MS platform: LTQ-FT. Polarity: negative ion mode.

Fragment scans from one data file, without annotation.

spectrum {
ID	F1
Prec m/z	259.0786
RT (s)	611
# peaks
145.1300=3
196.1307=5
213.0528=100
231.0986=21
241.1755=2
}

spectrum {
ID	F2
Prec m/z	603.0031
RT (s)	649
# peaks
211.0717=2
241.1187=6
323.0697=100
328.9560=3
359.0343=5
377.0564=5
418.9924=2
423.0684=2
440.1146=2
441.1275=26
470.1558=10
483.0912=27
560.0751=52
585.0682=25
}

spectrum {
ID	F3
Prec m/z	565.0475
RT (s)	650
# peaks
323.0744=100
324.1512=11
}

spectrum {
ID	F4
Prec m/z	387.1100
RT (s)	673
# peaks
341.1492=100
}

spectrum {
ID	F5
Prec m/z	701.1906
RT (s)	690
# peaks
442.9669=2
503.0911=2
539.2016=3
665.3673=100
}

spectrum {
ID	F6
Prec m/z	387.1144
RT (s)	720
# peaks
341.1610=100
}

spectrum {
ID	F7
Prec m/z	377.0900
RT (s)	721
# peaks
215.0666=10
341.1486=100
}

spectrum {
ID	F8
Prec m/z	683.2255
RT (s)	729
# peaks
341.2113=100
}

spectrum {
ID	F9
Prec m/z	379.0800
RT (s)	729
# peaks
215.0187=3
217.0642=8
341.1621=100
342.1480=33
343.1569=10
}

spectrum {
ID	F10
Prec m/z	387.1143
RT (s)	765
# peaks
289.2794=2
341.1678=100
}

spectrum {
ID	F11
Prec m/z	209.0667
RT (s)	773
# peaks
84.9392=10
86.9426=13
96.9564=3
98.9753=4
110.9371=14
114.9339=2
128.9791=100
141.0397=9
158.9238=45
191.0433=3
}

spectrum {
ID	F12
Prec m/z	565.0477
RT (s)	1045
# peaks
211.0659=3
323.0312=100
}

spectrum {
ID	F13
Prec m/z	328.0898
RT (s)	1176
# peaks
282.1016=100
}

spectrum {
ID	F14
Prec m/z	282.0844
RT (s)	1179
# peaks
132.9582=4
149.9383=100
}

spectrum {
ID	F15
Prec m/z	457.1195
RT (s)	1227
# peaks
303.2473=3
341.2080=100
}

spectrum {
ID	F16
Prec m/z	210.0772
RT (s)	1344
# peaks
123.0105=6
134.0178=4
135.0666=7
149.0378=10
150.9797=24
166.1380=7
177.1331=3
192.1570=7
192.9931=100
}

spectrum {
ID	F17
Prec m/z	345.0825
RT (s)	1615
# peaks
136.9923=2
299.0940=100
}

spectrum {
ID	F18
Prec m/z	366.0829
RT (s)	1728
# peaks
160.0130=100
161.0685=33
204.0424=53
205.0283=16
}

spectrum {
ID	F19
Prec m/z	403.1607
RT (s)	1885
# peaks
143.1146=5
149.0947=16
150.0139=2
161.0649=58
162.0827=8
179.0541=100
180.1286=14
197.0350=3
223.1141=4
225.1962=5
241.0203=4
385.2275=26
386.2779=10
}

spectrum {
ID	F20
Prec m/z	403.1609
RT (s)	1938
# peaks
143.0900=4
149.1021=15
161.0945=46
179.0256=100
223.1236=7
225.1786=4
241.2032=4
359.2257=3
385.2781=17
}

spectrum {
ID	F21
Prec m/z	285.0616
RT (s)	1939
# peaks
179.0358=3
195.1392=100
209.0850=10
223.0566=37
239.0291=2
}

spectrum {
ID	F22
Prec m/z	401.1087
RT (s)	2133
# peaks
193.1008=25
355.1409=100
}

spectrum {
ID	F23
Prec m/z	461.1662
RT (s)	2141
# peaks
145.9669=2
161.0566=3
164.0282=3
179.0844=52
415.0840=100
}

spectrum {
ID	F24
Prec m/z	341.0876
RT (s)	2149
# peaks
135.0121=6
179.0703=100
}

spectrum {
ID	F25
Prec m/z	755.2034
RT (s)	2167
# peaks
593.2725=100
594.2742=19
}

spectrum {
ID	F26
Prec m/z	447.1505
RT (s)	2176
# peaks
401.1836=100
}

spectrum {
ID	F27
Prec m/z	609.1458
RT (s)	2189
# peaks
285.0820=15
286.0687=5
327.1819=3
447.2076=100
448.2433=37
489.1688=11
490.1998=5
}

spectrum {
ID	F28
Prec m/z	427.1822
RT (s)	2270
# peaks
381.2034=100
}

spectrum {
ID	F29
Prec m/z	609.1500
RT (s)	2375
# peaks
301.0709=15
444.2335=9
445.2678=3
446.2189=15
447.1830=64
463.1565=48
572.3358=11
573.4238=6
590.2814=100
591.3389=30
}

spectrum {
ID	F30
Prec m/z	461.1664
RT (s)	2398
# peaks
415.1653=100
}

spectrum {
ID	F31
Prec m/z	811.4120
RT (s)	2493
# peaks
237.2062=7
281.1225=84
367.2376=100
368.3527=2
529.2839=5
}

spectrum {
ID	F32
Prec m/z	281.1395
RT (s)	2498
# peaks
123.0652=5
171.0672=9
189.1311=4
201.0747=4
207.1397=6
219.0878=10
237.1207=100
}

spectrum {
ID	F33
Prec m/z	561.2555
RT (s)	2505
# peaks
369.1821=50
387.3419=14
429.1322=18
500.3857=8
501.2915=18
517.2219=9
519.2742=100
}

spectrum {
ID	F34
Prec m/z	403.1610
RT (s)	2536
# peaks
143.0620=3
160.9824=3
179.0453=26
223.0728=100
241.1460=2
304.1205=5
359.1008=9
360.1653=2
}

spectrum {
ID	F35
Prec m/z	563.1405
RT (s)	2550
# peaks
285.1509=9
417.1709=100
430.1817=47
431.2441=19
}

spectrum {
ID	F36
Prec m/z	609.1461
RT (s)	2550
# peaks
255.1001=4
271.1618=5
299.1823=2
300.0838=30
301.0910=100
343.0934=10
447.2253=59
591.3657=3
}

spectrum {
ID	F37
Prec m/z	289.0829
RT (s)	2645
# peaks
87.8788=4
114.0449=3
115.0175=7
130.0024=5
131.9595=96
156.0547=2
173.0201=27
174.0063=100
227.1325=3
245.1089=32
271.1771=24
}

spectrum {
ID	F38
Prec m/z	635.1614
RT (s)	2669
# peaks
285.1304=26
430.2803=15
431.2017=42
489.1716=100
}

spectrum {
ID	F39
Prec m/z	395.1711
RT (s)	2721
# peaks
377.2485=100
}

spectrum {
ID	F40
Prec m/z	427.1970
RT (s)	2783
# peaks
137.0267=6
143.0552=10
153.0439=26
159.0522=5
161.0087=27
165.1151=6
176.9664=4
179.0611=5
185.0580=11
197.1801=4
203.2187=100
204.1025=14
221.1275=20
225.1111=37
226.1642=4
245.1342=8
247.2435=32
248.2279=5
265.1500=35
266.2266=10
383.1995=7
409.3142=4
}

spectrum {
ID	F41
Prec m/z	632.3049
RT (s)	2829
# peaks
424.4898=3
460.4108=9
528.4460=6
529.1468=3
551.4681=100
559.6688=9
588.2641=4
600.1039=3
601.4582=17
602.1626=2
614.5110=2
623.5329=11
}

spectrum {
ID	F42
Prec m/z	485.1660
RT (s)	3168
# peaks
193.0098=2
439.1728=100
447.2396=7
}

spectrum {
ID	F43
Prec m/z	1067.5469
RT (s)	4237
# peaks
457.4925=13
563.5876=7
583.0728=5
583.7815=5
651.4990=33
679.7959=5
722.8500=5
723.5326=18
733.5538=48
740.9141=6
741.5883=61
751.6339=9
877.5968=6
879.6274=67
897.8479=11
903.7809=7
921.6355=27
941.4308=6
967.5387=100
1005.6107=6
1025.7354=10
1049.5239=73
}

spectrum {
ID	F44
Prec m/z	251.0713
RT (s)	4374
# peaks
104.9769=1
122.9867=1
149.0342=2
154.1007=1
174.0382=2
181.0845=1
194.0948=1
195.1865=1
196.1190=1
207.0593=11
208.0862=15
209.1554=9
210.1879=2
222.2023=7
223.1333=9
224.1664=11
233.0759=1
236.1687=3
249.0977=1
251.0708=100
}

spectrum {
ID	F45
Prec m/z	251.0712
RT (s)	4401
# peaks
118.0199=8
149.1340=4
179.1887=16
180.0571=18
181.0821=7
185.1777=11
193.1502=7
194.0602=10
206.1351=9
207.0488=90
208.1086=88
209.1054=46
210.0500=12
222.2121=40
223.1732=100
224.1771=89
236.0389=4
}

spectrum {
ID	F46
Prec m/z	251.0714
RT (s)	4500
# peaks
129.0701=8
140.9313=5
148.8678=13
164.9828=4
193.2314=13
196.9940=17
206.2240=16
207.1912=100
208.1918=25
209.2316=32
221.2401=4
222.0903=40
223.2610=28
236.0154=9
}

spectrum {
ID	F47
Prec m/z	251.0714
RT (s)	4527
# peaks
149.1055=2
161.0491=1
169.1392=1
179.1878=2
183.2212=1
193.1726=1
206.1124=1
207.0992=14
208.2605=7
214.7838=1
221.0832=1
222.1820=5
223.1716=17
224.0423=1
231.1019=1
233.2496=5
235.7852=1
251.0687=100
}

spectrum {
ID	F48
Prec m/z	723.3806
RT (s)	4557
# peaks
397.2503=4
677.2145=100
678.3761=7
}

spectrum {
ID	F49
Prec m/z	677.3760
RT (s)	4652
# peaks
235.2028=9
279.3022=4
287.2079=6
305.2363=6
397.1921=100
398.2965=20
415.2704=29
416.2309=8
}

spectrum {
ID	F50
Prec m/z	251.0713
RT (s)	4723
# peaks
96.9700=11
99.0777=5
109.1140=4
140.0643=6
166.9811=11
169.0169=16
178.0622=5
179.0993=6
181.1271=19
183.1077=12
193.8049=8
195.1262=7
203.0635=7
206.1891=9
207.0589=77
208.0471=46
209.2306=100
222.1393=40
223.1485=13
224.1843=4
233.1746=29
235.0514=7
}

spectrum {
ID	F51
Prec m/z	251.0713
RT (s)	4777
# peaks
93.0492=1
96.9653=2
111.0619=1
117.0750=2
150.8057=1
153.0728=2
160.9516=2
164.9780=2
171.0556=4
174.1656=3
179.1757=4
180.9228=4
183.1880=3
195.1250=8
197.2409=3
207.0915=26
208.0657=6
209.1954=17
215.0275=1
222.1004=1
223.2503=13
251.0745=100
}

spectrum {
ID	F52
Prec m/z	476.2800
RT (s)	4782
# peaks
279.3476=100
}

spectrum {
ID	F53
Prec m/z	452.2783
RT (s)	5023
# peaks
255.3174=100
}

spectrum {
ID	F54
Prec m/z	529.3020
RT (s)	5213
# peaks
231.1432=5
249.0493=33
250.1726=4
267.0836=13
279.2864=100
280.3052=20
511.3233=15
512.3752=6
}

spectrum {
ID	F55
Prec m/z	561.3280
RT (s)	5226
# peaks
253.2327=7
279.3339=68
515.2704=100
}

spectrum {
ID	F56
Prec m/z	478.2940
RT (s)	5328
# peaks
281.2648=100
}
